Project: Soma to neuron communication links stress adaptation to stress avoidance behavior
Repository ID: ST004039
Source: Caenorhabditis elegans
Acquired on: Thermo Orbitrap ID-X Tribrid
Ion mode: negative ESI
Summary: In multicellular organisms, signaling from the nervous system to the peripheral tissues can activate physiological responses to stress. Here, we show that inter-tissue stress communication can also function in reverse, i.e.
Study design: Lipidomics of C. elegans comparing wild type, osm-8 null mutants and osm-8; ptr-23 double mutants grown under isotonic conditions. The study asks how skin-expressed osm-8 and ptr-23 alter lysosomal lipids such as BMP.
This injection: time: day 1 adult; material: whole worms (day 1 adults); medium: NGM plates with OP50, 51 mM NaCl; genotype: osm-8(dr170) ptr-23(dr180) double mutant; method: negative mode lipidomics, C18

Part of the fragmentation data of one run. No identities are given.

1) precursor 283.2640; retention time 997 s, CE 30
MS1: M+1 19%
strong (>30%): 283.2643
weak (<5%): 83.0501

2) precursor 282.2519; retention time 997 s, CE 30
strong (>30%): 282.2518
medium (5-30%): 55.9377 60.5262 66.1720 80.2084 141.6451 159.1818

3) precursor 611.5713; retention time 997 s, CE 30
strong (>30%): 611.5698
medium (5-30%): 171.9563 285.1491 307.1572 381.3612

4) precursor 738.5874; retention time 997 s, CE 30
strong (>30%): 89.9479 129.0195 211.8369

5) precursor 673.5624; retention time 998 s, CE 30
strong (>30%): 106.4805 192.4248 238.3746 577.5165

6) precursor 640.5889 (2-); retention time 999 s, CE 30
strong (>30%): 640.5883
medium (5-30%): 355.3214 398.3636 410.3639
weak (<5%): 241.2172 253.2172 270.2439 309.3164 354.3375 622.5766

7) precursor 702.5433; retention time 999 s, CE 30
strong (>30%): 643.5977
medium (5-30%): 255.2321 256.2363 641.5911 642.5942
weak (<5%): 178.1666 209.1660

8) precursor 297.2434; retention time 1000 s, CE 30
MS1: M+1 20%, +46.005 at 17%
strong (>30%): 297.2435
weak (<5%): 123.0038

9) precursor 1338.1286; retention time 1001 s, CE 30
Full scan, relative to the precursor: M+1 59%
strong (>30%): 242.0684 314.8302 386.4606 391.7143 478.8405

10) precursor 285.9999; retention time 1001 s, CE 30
strong (>30%): 59.0138
medium (5-30%): 253.2748

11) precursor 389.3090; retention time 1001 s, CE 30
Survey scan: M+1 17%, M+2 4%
strong (>30%): 59.0138
weak (<5%): 50.3735 50.8383 54.3676 74.5030 74.7076 97.5446 124.4829 163.3544 170.5205

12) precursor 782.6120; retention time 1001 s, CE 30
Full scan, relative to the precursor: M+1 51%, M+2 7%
strong (>30%): 141.0168
medium (5-30%): 640.5891
weak (<5%): 110.8503 111.9114 308.2668 323.0738 460.4778 641.5872

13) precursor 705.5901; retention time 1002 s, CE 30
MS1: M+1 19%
strong (>30%): 85.9624 158.9762 243.7397 346.0983

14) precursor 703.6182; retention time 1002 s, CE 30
strong (>30%): 643.5975
medium (5-30%): 356.3238 357.3292 400.3721 616.6416 641.5933 642.5981
weak (<5%): 102.9198 113.9551 463.2535

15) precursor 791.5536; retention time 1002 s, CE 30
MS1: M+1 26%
strong (>30%): 148.9523
medium (5-30%): 150.0558 281.2493 417.9135 709.5940

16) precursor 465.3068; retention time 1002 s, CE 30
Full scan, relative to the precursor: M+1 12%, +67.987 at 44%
strong (>30%): 59.0139 405.2865
medium (5-30%): 251.7711 283.7787

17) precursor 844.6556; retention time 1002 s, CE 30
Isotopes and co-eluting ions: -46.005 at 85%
strong (>30%): 771.6382
medium (5-30%): 168.0430 281.2491
weak (<5%): 282.2511 730.5740 844.6465

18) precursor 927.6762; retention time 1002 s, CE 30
strong (>30%): 141.0167
medium (5-30%): 168.0433 771.6434
weak (<5%): 137.1662 193.9942 588.9034

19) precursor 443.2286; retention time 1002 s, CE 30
strong (>30%): 59.0138 79.3753 82.4808 126.8418 177.7766

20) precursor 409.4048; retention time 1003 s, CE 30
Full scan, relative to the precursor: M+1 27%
strong (>30%): 409.4043
weak (<5%): 74.1075 232.7805 244.7854 360.3058

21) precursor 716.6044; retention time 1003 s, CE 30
strong (>30%): 267.2330 640.5933
medium (5-30%): 99.9655 281.2506 641.5956

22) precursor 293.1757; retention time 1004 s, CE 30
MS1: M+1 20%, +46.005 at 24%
strong (>30%): 193.1603 249.1863 293.1778
medium (5-30%): 258.9359

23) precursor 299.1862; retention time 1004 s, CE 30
strong (>30%): 59.0140 73.0294 87.0090 113.0610 217.0031

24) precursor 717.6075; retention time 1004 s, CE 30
strong (>30%): 267.2346 268.2360 641.5881

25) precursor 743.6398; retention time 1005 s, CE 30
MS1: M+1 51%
strong (>30%): 281.2486
medium (5-30%): 282.2516 480.3463
weak (<5%): 462.3365

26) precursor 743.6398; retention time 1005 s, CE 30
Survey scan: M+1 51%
strong (>30%): 281.2487
medium (5-30%): 480.3440
weak (<5%): 280.2378 281.2206 282.2528 430.1715 462.3360 481.8719

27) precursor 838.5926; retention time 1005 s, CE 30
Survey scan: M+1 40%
strong (>30%): 281.2485 756.5894
medium (5-30%): 100.5587 104.7514 161.8837

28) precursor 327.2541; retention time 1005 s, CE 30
strong (>30%): 59.0139 113.0610 327.2562
medium (5-30%): 61.9110 72.0211 87.0092 96.0739 120.1288 148.8092 285.0573

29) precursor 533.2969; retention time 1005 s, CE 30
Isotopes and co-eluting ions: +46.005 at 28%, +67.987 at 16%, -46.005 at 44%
strong (>30%): 57.9591 59.0136 97.0658 101.0776 356.2157 440.7858

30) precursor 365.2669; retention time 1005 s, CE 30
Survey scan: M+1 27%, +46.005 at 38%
strong (>30%): 255.1494 280.6615 283.2657
medium (5-30%): 59.7363 64.2107 86.7239 213.5975 279.8986

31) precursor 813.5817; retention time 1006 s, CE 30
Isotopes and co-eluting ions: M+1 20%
strong (>30%): 281.2486 282.2520 731.5795
medium (5-30%): 466.3321 467.3340
weak (<5%): 281.2089 448.3184 449.3231 730.5775 732.5876

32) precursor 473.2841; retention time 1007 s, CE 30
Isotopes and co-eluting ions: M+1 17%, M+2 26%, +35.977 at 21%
strong (>30%): 59.0138 473.2818
medium (5-30%): 59.9753 87.0082 339.6987

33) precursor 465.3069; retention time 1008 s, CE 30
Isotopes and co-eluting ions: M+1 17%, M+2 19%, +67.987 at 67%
strong (>30%): 59.0139 405.2887
medium (5-30%): 269.2073

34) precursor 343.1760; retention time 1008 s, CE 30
strong (>30%): 59.0140 73.0292 99.0454 137.8912 283.2620
medium (5-30%): 68.9841

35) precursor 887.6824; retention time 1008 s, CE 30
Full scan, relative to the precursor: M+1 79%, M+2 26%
strong (>30%): 129.3304 249.1783 273.6482 281.2497 653.3807

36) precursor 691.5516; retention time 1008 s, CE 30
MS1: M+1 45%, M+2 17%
strong (>30%): 73.2717 81.2795 114.3758 152.4326 257.7237

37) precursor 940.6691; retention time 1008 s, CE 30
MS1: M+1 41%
strong (>30%): 141.0170 281.2489 321.0672 618.5873 636.5924

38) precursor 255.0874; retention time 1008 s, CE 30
strong (>30%): 244.0915

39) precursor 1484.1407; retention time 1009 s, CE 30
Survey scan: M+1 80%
strong (>30%): 281.2485 730.5746
medium (5-30%): 282.2523 466.3356 1484.1498
weak (<5%): 281.2118 316.9691 448.3235 822.0295 1064.8490

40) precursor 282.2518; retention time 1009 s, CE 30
strong (>30%): 282.2516
medium (5-30%): 67.5288

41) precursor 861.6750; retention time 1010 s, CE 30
strong (>30%): 168.0427 801.6462
medium (5-30%): 140.1011 256.2084 541.5663 553.0951 620.5898 787.6446 802.6604

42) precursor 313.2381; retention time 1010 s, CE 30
strong (>30%): 59.0139 91.0219 313.2405
medium (5-30%): 107.8562 189.0913

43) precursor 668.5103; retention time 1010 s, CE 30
strong (>30%): 608.5638
medium (5-30%): 240.2326 380.3534 609.5685
weak (<5%): 309.3151 337.3120 560.5413 578.4336 578.5528 590.5502

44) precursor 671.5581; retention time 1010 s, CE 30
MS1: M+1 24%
strong (>30%): 109.0991 115.8671 136.9001 157.1488 160.1720 215.9443 236.9524 274.7626 321.3732 509.4119

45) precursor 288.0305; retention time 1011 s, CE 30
strong (>30%): 59.0138
medium (5-30%): 203.9727 227.9730
weak (<5%): 91.8979 185.9629 228.9809

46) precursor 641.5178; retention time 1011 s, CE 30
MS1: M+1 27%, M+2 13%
strong (>30%): 94.9973 207.9060 285.3274

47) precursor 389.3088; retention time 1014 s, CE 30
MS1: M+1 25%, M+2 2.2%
strong (>30%): 59.0138
weak (<5%): 55.0145 55.8834 62.6350 87.0092 91.7580

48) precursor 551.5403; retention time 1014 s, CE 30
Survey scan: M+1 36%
strong (>30%): 551.5422
medium (5-30%): 61.2828
weak (<5%): 83.4552 95.3738 140.8310

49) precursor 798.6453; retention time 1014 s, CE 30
strong (>30%): 89.0245 101.0246 113.0244 119.0361 277.2183 278.2204 279.2257 618.5798 798.6517
medium (5-30%): 200.9860

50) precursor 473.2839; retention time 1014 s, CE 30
strong (>30%): 59.0138 473.2813
medium (5-30%): 105.2023 160.2914

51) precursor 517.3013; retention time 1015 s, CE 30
strong (>30%): 59.0138 59.9502 143.0704 239.1292

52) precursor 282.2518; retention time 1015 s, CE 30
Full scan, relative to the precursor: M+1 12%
strong (>30%): 282.2524
medium (5-30%): 54.3821 68.2304 68.9955 133.3340 136.7332 156.7040 177.5676 185.7130

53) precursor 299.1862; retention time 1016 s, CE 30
strong (>30%): 59.0139 87.0089 132.8554 143.1383 217.0045 299.1901

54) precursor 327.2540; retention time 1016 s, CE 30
strong (>30%): 59.0138 87.0086 327.2563
medium (5-30%): 89.0233 158.9377 159.9979

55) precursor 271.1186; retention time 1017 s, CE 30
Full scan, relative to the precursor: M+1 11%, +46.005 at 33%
strong (>30%): 183.1024 271.1204
medium (5-30%): 59.0139 87.0088 128.1450

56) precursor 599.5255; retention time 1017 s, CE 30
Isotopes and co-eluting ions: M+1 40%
strong (>30%): 72.5657 116.3512 121.1853 151.6990

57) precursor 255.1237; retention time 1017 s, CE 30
strong (>30%): 87.0080 255.1232

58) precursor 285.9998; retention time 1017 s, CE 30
strong (>30%): 59.0138
medium (5-30%): 65.6713 72.7494 113.7486 218.5242

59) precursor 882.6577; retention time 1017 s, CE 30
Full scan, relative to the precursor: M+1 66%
strong (>30%): 281.2488
medium (5-30%): 282.2539 728.5633 882.6624
weak (<5%): 184.8730 281.2096 342.7545 403.2636 562.8848 838.6467

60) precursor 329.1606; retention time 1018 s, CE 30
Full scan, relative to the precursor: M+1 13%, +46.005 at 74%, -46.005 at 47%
strong (>30%): 59.0139 87.0091 143.0715 329.1629
medium (5-30%): 188.1009

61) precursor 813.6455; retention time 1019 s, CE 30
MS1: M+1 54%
strong (>30%): 281.2486 282.2524 731.5768
medium (5-30%): 90.1270 269.2491 483.8102

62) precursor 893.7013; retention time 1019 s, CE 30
strong (>30%): 111.9835 168.0431 229.0865 238.0142 259.0675 281.2494 629.4089 730.5708 819.6513 833.6786

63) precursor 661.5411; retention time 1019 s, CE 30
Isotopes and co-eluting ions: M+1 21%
strong (>30%): 107.7946 121.0296 207.2880 656.6074

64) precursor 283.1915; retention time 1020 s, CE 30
strong (>30%): 201.0266 283.1955

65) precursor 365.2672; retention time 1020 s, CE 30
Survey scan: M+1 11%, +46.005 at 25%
strong (>30%): 283.2639
medium (5-30%): 52.7382 53.4878 70.3622 76.7020 132.2883 250.4025 291.3882 345.1452 365.2663

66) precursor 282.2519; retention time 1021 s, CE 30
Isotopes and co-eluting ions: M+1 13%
strong (>30%): 282.2524
medium (5-30%): 60.6083 68.0742 77.4427 87.6741

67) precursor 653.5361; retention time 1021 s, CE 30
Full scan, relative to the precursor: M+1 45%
strong (>30%): 75.8369 105.1517 107.9986 311.9803 570.3671

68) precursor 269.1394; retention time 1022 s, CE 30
strong (>30%): 143.0719

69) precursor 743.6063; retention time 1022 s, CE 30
strong (>30%): 281.2485 282.2519 743.5986
medium (5-30%): 121.0296 140.0116 152.9956 281.2853 295.2655 296.2685
weak (<5%): 479.3296

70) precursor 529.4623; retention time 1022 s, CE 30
strong (>30%): 529.4661
medium (5-30%): 57.0472 59.0138 61.9885 75.0230 83.0977 165.9516 236.8065 260.7637 314.6678

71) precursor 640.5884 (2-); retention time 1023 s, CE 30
strong (>30%): 580.5674
medium (5-30%): 548.5426 581.5710
weak (<5%): 213.7621 311.2947 336.3288 364.3570 421.6573 580.4479 640.5897

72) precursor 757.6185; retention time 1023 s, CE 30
strong (>30%): 307.2643 308.2678
medium (5-30%): 295.2646 296.2684 466.3279 467.3332
weak (<5%): 281.2495 282.2531 293.2500 448.3209

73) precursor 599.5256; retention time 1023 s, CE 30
strong (>30%): 70.2893 72.3255 131.4609 150.1408 151.9652 192.6906 258.1045

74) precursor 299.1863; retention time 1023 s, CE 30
strong (>30%): 59.0138 87.0085 217.0033 299.1908
medium (5-30%): 176.8091

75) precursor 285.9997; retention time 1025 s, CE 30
strong (>30%): 59.0138
medium (5-30%): 108.0706 160.9919 211.7776

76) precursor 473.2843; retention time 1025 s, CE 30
strong (>30%): 59.0138 473.2826
medium (5-30%): 95.9863 374.8372

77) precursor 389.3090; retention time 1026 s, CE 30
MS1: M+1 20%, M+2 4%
strong (>30%): 59.0138
weak (<5%): 57.0346 61.9884 87.0089

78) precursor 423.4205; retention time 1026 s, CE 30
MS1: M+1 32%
strong (>30%): 423.4212
weak (<5%): 61.9881 70.0635

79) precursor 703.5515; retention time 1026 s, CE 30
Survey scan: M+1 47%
strong (>30%): 78.5088 83.6911 119.0970 123.6846 128.6253 147.4536 450.2572

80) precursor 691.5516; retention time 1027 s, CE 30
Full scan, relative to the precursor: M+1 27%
strong (>30%): 104.5749 147.3404

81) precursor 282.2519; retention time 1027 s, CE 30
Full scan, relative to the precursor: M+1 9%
strong (>30%): 282.2522
medium (5-30%): 184.2386 194.9874 197.1360

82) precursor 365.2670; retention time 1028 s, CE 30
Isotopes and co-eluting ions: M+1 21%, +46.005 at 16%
strong (>30%): 283.2640
medium (5-30%): 61.9880 182.0514 365.2677

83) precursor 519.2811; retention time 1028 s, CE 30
strong (>30%): 59.0137 112.9859 226.9939 271.8246 423.4229 480.7900

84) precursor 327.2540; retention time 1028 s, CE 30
strong (>30%): 59.0140 97.0127 327.2573

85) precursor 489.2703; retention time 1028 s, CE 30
strong (>30%): 59.0138 87.0092 361.6565 489.2746

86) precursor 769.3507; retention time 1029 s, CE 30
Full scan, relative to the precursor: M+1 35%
strong (>30%): 145.0514 295.2646 307.2642
medium (5-30%): 87.0087 92.0165 278.3349 296.2697 309.2791 417.2138

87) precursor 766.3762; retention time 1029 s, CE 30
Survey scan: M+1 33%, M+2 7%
strong (>30%): 97.9401 121.0296 141.0174 338.7245

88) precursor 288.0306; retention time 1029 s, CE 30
strong (>30%): 59.0138
medium (5-30%): 185.9622 203.9726 227.9736
weak (<5%): 219.1589 228.0013 228.9802

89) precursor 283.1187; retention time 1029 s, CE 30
strong (>30%): 57.0346

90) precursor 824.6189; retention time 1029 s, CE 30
strong (>30%): 281.2487 295.2643 742.5760 824.6212
medium (5-30%): 282.2534 478.3331 743.5823
weak (<5%): 296.2690 460.3189 464.3158

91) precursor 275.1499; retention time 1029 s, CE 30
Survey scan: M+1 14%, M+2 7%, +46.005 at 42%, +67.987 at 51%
strong (>30%): 59.0140 159.8204 258.2495 275.1517

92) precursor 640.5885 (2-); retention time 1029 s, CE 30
strong (>30%): 173.0255 356.7831 543.0544 580.5737 849.1547

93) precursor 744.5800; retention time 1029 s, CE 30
strong (>30%): 281.2487 282.2522
medium (5-30%): 121.0295 283.2549 295.2644 296.2676 297.2708 480.3437 622.5785 744.5856

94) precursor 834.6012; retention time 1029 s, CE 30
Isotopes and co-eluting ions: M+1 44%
strong (>30%): 168.0441 281.2495 301.2172 353.3445
medium (5-30%): 674.6882

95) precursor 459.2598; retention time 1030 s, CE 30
strong (>30%): 59.0139
medium (5-30%): 84.9118 199.1789 224.9114

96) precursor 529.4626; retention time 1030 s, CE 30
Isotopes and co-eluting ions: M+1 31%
strong (>30%): 529.4613
medium (5-30%): 59.0136 109.8965 191.9408 271.0243 360.1789

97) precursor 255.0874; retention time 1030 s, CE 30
strong (>30%): 255.2327
medium (5-30%): 255.1981
weak (<5%): 255.1237 255.1626 255.2591

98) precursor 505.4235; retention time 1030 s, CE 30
strong (>30%): 61.9886 87.0083 101.9194 136.0307 180.7982 188.1648 320.7125 423.4225

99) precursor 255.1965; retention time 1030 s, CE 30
strong (>30%): 255.2326
medium (5-30%): 255.1977
weak (<5%): 255.1238 255.1620 255.2590

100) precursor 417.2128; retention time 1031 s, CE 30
strong (>30%): 59.0138
medium (5-30%): 61.5027 81.6687 95.6446 150.6978 222.3576 316.7115 371.5126

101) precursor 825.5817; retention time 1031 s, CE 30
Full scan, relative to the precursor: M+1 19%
strong (>30%): 281.2486 282.2522 295.2635 743.5792
medium (5-30%): 281.2856 296.2677 478.3305
weak (<5%): 127.9967 325.1936 744.6039

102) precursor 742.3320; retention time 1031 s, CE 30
strong (>30%): 281.2487 295.2642
medium (5-30%): 478.3303
weak (<5%): 140.0118 196.0376 446.3044 460.3198 464.3141

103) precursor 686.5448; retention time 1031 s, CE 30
strong (>30%): 625.5921 626.5969
medium (5-30%): 254.2202 382.3660 383.3701 384.3757 395.3734 396.3754 590.5827 624.5914

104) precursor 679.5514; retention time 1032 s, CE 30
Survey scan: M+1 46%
strong (>30%): 158.9782 233.8007 279.7373 328.8625 330.2675 423.3366 454.5093 625.0186

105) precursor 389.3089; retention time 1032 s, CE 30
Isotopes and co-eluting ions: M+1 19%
strong (>30%): 59.0138
weak (<5%): 55.6593 130.3526 383.5966

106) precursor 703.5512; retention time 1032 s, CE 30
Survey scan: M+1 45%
strong (>30%): 74.0157 78.9186 80.9170 622.5691

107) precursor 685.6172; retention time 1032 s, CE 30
strong (>30%): 625.5922
medium (5-30%): 253.2166 254.2215 382.3677 383.3720 394.3687 395.3721 623.5823 624.5872 626.5970

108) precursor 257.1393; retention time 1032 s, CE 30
strong (>30%): 87.0089 257.1389

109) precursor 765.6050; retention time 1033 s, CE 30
strong (>30%): 141.0168
medium (5-30%): 142.0208
weak (<5%): 143.0355 327.1971 534.3065 623.5869 705.5739 748.4530

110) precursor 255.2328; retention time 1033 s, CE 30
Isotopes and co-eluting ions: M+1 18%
strong (>30%): 255.2327
medium (5-30%): 255.1984

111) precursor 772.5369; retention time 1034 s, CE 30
strong (>30%): 148.9526 281.2487 311.2957
medium (5-30%): 253.2170 267.2325 339.3259
weak (<5%): 140.0123 282.2522 295.2653 325.3122

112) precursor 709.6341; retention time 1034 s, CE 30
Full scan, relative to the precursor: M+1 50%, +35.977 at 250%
strong (>30%): 709.6357
medium (5-30%): 87.0086
weak (<5%): 124.0494 448.1308 455.8230

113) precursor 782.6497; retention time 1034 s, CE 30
strong (>30%): 100.9335 158.9754
medium (5-30%): 159.0663
weak (<5%): 97.0657 101.0246 101.9335 115.9206 159.0303 159.9759

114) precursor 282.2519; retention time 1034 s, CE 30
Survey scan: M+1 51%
strong (>30%): 282.2516

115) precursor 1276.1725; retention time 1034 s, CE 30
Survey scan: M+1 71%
strong (>30%): 138.6375 310.6690 622.5803 844.0160

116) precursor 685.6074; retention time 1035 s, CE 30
strong (>30%): 625.5912
medium (5-30%): 253.2177 382.3675 383.3699 394.3711 395.3725 623.5779 624.5892 626.5963
weak (<5%): 577.5687

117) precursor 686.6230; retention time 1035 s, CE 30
strong (>30%): 626.5968
medium (5-30%): 254.2205 340.3334 382.3648 383.3749 384.3763 394.3703 395.3694 624.5898 625.5883

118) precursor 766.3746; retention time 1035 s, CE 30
strong (>30%): 141.0167
medium (5-30%): 99.0453 142.0205 143.0345
weak (<5%): 143.0719 407.4450 619.8325 622.5837 623.5818 748.4650
